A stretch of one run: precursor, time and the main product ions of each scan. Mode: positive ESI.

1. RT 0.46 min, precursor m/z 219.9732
74.949/139
79.023/347
100.935/134
108.950/130
110.978/148
116.927/139
116.957/245
125.959/148
133.002/166
134.955/999
138.952/148
144.883/116
150.949/245
152.968/527
163.039/139
178.946/310
196.954/153
202.851/120

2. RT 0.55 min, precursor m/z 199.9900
78.033/77
80.050/266
90.949/130
96.043/187
98.973/64
100.947/75
103.978/86
105.070/68
107.947/137
110.977/73
116.977/125
123.056/999
124.964/109
128.951/148
129.951/75
133.018/100
133.975/82
172.995/118

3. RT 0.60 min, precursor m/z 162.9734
84.961/999
101.946/173
102.972/169
103.983/224
115.052/237
118.965/110
123.004/146
125.001/164
139.031/155
145.929/110

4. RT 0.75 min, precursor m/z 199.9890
78.999/87
80.050/132
90.938/95
96.045/112
105.004/67
111.980/73
114.920/81
114.972/87
116.973/76
121.031/81
123.054/999
123.080/62
128.947/62
144.890/90
158.960/79
176.979/98
182.096/101
183.006/123

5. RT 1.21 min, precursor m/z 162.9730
78.996/158
79.021/77
84.048/258
84.959/999
88.938/150
90.950/181
102.970/292
112.003/92
113.968/223
116.969/311
117.980/96
118.066/146
118.940/161

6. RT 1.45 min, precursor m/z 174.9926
84.961/999
95.008/179
102.976/128
114.091/101
116.935/96
119.002/133
121.951/220
129.040/64
130.061/119
130.828/78
134.842/174
174.994/147

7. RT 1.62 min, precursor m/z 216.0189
80.018/55
84.959/999
86.955/74
86.973/42
100.969/52
110.974/47
134.903/47
144.082/77
150.969/69
159.048/97
168.990/77
174.991/139
183.018/50
193.000/154

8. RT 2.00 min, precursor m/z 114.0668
90.950/177
92.923/55
95.011/109
96.009/194
100.943/218
108.957/82
114.067/999

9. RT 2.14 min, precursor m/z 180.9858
74.951/122
80.049/160
84.960/999
89.943/216
90.946/169
97.968/854
102.997/174
105.033/178
113.963/793
115.981/127
118.948/202
120.982/178
123.054/431
128.938/155
131.971/131
153.963/131
162.970/127
172.999/155

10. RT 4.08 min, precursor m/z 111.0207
74.937/72
78.999/269
88.004/500
88.059/79
89.004/158
93.006/197
97.010/999
98.008/197
101.951/79
102.959/63
106.015/228

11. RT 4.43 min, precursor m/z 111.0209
76.994/128
78.999/124
88.004/999
93.002/135
93.955/53
95.047/116
97.008/680
98.001/131
102.952/135
106.016/860
107.016/263

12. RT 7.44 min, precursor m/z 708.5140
147.116/126
251.048/324
307.111/115
327.078/907
328.083/415
383.139/835
439.203/999
440.207/229
495.267/991
496.264/200
497.264/91
511.566/99
551.326/602
552.335/159
607.380/393
608.389/267
663.449/185
664.449/161

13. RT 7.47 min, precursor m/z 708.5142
91.055/110
147.116/273
251.046/341
327.078/999
328.082/225
383.141/890
384.142/258
439.204/797
440.207/201
495.266/879
496.268/244
551.327/390
552.328/165
607.390/331
608.396/121
663.448/201
664.449/98
708.510/74

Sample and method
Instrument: maXis
Method: aqueous extract
Run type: pooled QC
Title: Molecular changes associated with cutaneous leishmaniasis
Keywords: Leishmania major, cutaneous leishmaniasis, footpads, cell culture, parasite
